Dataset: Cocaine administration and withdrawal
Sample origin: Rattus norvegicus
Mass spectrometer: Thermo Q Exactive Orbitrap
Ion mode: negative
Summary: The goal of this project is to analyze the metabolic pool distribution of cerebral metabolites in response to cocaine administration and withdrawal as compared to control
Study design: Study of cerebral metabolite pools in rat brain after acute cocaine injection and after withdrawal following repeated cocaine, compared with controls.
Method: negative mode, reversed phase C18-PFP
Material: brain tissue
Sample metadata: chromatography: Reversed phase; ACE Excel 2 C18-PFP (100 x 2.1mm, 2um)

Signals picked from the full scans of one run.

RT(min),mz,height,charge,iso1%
2.84,642.0,5.9e4,1,18
2.87,337.2,1.6e5,1,17
2.88,419.1,1.0e5,1,23
2.88,618.1,5.9e4,-,-
2.88,421.1,5.4e4,1,32
2.89,198.0,5.4e6,1,10
2.89,200.0,1.8e6,1,10
2.89,396.8,9.3e5,1,30
2.89,398.9,5.2e5,1,27
2.89,471.2,3.4e5,1,26
2.89,820.9,7.7e4,1,45
2.89,818.9,7.0e4,1,53
2.89,620.2,6.5e4,1,46
2.89,181.0,5.4e4,1,15
2.90,302.2,8.2e4,1,24
2.90,427.3,6.3e4,1,37
2.91,443.9,6.3e4,-,-
2.92,360.1,5.4e5,1,17
2.92,245.1,5.2e5,1,15
2.92,605.8,1.9e5,1,37
2.92,362.1,1.9e5,1,17
2.92,491.0,1.1e5,1,28
2.92,722.0,9.2e4,-,-
2.92,607.9,7.2e4,1,29
2.93,720.9,2.4e5,1,38
2.93,723.0,1.7e5,1,29
2.98,735.9,6.2e4,1,43
2.99,255.1,7.3e5,1,16
2.99,750.9,3.0e5,1,38
2.99,375.2,6.2e4,1,25
3.01,528.3,1.1e5,1,21
3.01,726.0,8.9e4,1,34
3.01,350.1,1.7e5,1,19
3.01,471.2,9.0e4,1,24
3.06,530.9,3.7e5,1,25
3.06,471.3,5.4e4,-,-
3.07,265.1,1.4e6,1,13
3.08,293.1,2.7e5,1,17
3.11,226.1,1.2e5,1,22
3.11,509.0,6.9e4,1,28
3.12,242.0,9.3e5,1,13
3.12,244.0,8.9e5,1,11
3.12,486.8,2.5e5,1,24
3.12,484.8,1.5e5,1,36
3.12,488.7,1.5e5,1,14
3.14,528.2,2.4e5,1,29
3.26,409.2,6.9e4,1,23
3.27,337.1,2.1e5,1,20
3.38,431.2,5.4e4,1,24
3.38,460.2,5.3e4,1,20
3.46,895.1,1.5e5,1,33
3.46,895.6,8.0e4,-,-
3.49,329.3,5.6e4,1,27
3.51,801.7,5.6e4,1,39
3.59,451.4,1.7e5,1,28
3.59,513.1,1.1e5,1,31
3.69,915.7,8.8e4,1,20
3.75,997.8,5.7e4,1,40
3.79,973.7,9.0e4,1,36
3.79,974.3,7.7e4,-,-
3.80,969.3,2.0e5,1,38
3.83,457.2,1.6e5,1,25
3.85,987.8,2.1e5,1,16
3.85,988.5,9.6e4,1,24
3.93,413.3,6.5e4,1,26
3.96,980.8,1.5e5,1,37
4.06,158.2,2.4e6,1,9
4.07,157.3,4.5e5,-,-
4.07,156.3,7.6e4,-,-
4.07,355.2,6.2e4,1,19
4.11,487.3,9.9e5,1,25
4.11,509.3,1.3e5,1,29
4.11,975.4,1.1e5,1,53
4.11,243.2,2.5e5,-,-
4.11,997.5,7.8e4,1,54
4.13,283.2,1.9e5,1,16
4.17,444.2,8.5e4,1,27
4.18,393.3,6.7e5,1,19
4.18,196.2,1.0e5,1,8
4.18,415.2,6.7e4,1,24
4.26,395.3,1.5e5,1,21
4.40,285.2,4.0e5,1,19
4.45,309.3,8.6e4,1,19
4.45,471.3,7.5e4,1,25
4.45,444.2,5.8e4,1,33
4.52,471.3,9.2e4,1,29
4.53,333.2,2.8e5,1,21
4.61,335.2,6.4e4,1,22
4.65,293.2,5.6e5,1,18
4.67,311.3,8.5e5,1,21
4.67,155.2,9.2e4,-,-
4.67,333.2,7.9e4,1,22
4.68,243.1,1.1e5,1,16
4.69,305.1,5.5e4,1,19
4.73,377.2,1.4e5,1,19
4.80,112.0,1.6e5,-,-
4.80,380.0,1.2e5,1,23
4.80,382.0,7.3e4,1,22
4.82,406.2,9.3e4,1,26
4.82,422.3,6.0e4,1,30
4.85,999.8,7.8e4,-,-
4.85,857.1,6.0e4,-,-
4.86,541.3,3.3e5,1,29
4.87,313.3,3.7e5,1,19
4.87,277.2,6.3e4,1,23
4.88,361.3,8.9e4,1,22
4.89,394.2,7.0e4,1,33
4.89,397.2,6.0e4,1,26
4.90,190.2,6.3e6,1,10
4.90,189.3,1.5e6,-,-
4.90,188.4,2.3e5,-,-
4.91,241.2,5.8e5,1,17
4.93,297.2,5.6e4,1,16
4.94,422.2,7.4e4,1,28
4.98,514.3,1.1e5,1,27
4.98,412.9,9.8e4,1,10
5.00,758.9,4.5e5,1,37
5.00,243.2,1.2e5,-,-
5.00,401.3,6.8e4,1,22
5.01,379.3,5.4e6,1,17
5.01,241.2,3.2e5,1,16
5.01,781.3,2.5e5,1,43
5.01,407.3,1.2e6,1,20
5.01,408.2,3.3e5,1,15
5.01,809.5,8.8e4,1,40
5.01,815.4,8.4e4,1,47
5.02,837.5,9.4e4,1,55
5.02,491.0,7.4e4,1,30
5.03,223.2,9.4e4,1,15
5.03,279.2,6.2e4,1,24
5.03,227.2,5.9e4,1,10
5.05,243.2,2.2e6,1,15
5.06,269.2,2.2e5,1,19
5.07,221.1,2.1e6,1,14
5.07,197.2,1.4e5,1,15
5.07,255.2,9.6e4,1,18
5.07,327.2,5.3e4,1,27
5.07,277.1,5.2e5,1,19
5.10,249.2,2.3e5,1,17
5.12,271.3,5.5e5,1,17
5.12,241.2,3.7e5,1,16
5.12,659.2,3.1e5,1,26
5.12,681.3,1.0e5,1,34
5.13,317.1,2.8e5,1,17
5.13,295.2,1.7e5,1,24
5.14,635.3,1.2e6,1,27
5.14,657.3,2.4e5,-,-
5.16,223.2,2.8e6,1,16
5.16,391.4,2.2e5,1,33
5.16,247.2,1.1e7,1,18
5.16,363.3,1.3e6,1,19
5.16,211.2,4.1e5,1,12
5.16,494.9,1.5e5,-,-
5.16,496.0,9.7e4,1,18
5.16,428.9,7.3e4,1,44
5.17,199.2,1.8e6,1,13
5.18,661.3,1.1e6,1,26
5.18,683.3,2.7e5,1,26
5.18,330.3,1.8e5,-,-
5.18,298.3,1.1e5,-,-
5.18,263.2,7.7e4,1,12
5.19,285.2,8.7e4,-,-
5.19,445.2,7.9e4,1,29
5.20,397.2,1.0e5,-,-
5.21,354.2,1.7e5,-,-
5.21,265.2,1.5e5,-,-
5.21,261.2,8.1e4,1,14
5.21,905.3,5.4e4,-,-
5.22,225.2,1.2e7,1,15
5.22,450.9,1.7e5,-,-
5.22,339.4,1.4e5,-,-
5.22,355.9,1.3e5,-,-
5.22,286.2,1.1e5,1,28
5.23,297.2,6.3e5,1,24
5.23,499.0,6.1e5,1,27
5.23,474.7,3.0e5,-,-
5.23,580.9,1.4e5,1,47
5.23,399.9,1.4e5,-,-
5.23,663.2,1.2e5,1,32
5.24,249.2,2.4e7,1,17
5.24,498.8,6.7e5,-,-
5.24,462.7,4.4e5,1,28
5.24,604.8,3.2e5,1,33
5.24,237.2,2.0e5,1,14
5.24,273.1,1.6e5,-,-
5.24,294.6,7.9e4,-,-
5.24,441.3,7.1e4,-,-
5.24,438.1,6.9e4,-,-
5.24,252.3,6.2e4,-,-
5.24,357.1,5.9e4,-,-
5.24,461.3,5.9e4,-,-
5.24,213.2,3.1e7,1,13
5.24,299.3,3.5e6,1,19
5.24,426.9,1.1e6,1,19
5.24,568.9,3.8e5,1,33
5.24,426.2,2.5e5,-,-
5.24,461.8,1.1e5,-,-
5.24,591.3,9.7e4,-,-
5.24,258.8,9.3e4,-,-
5.24,440.0,7.5e4,-,-
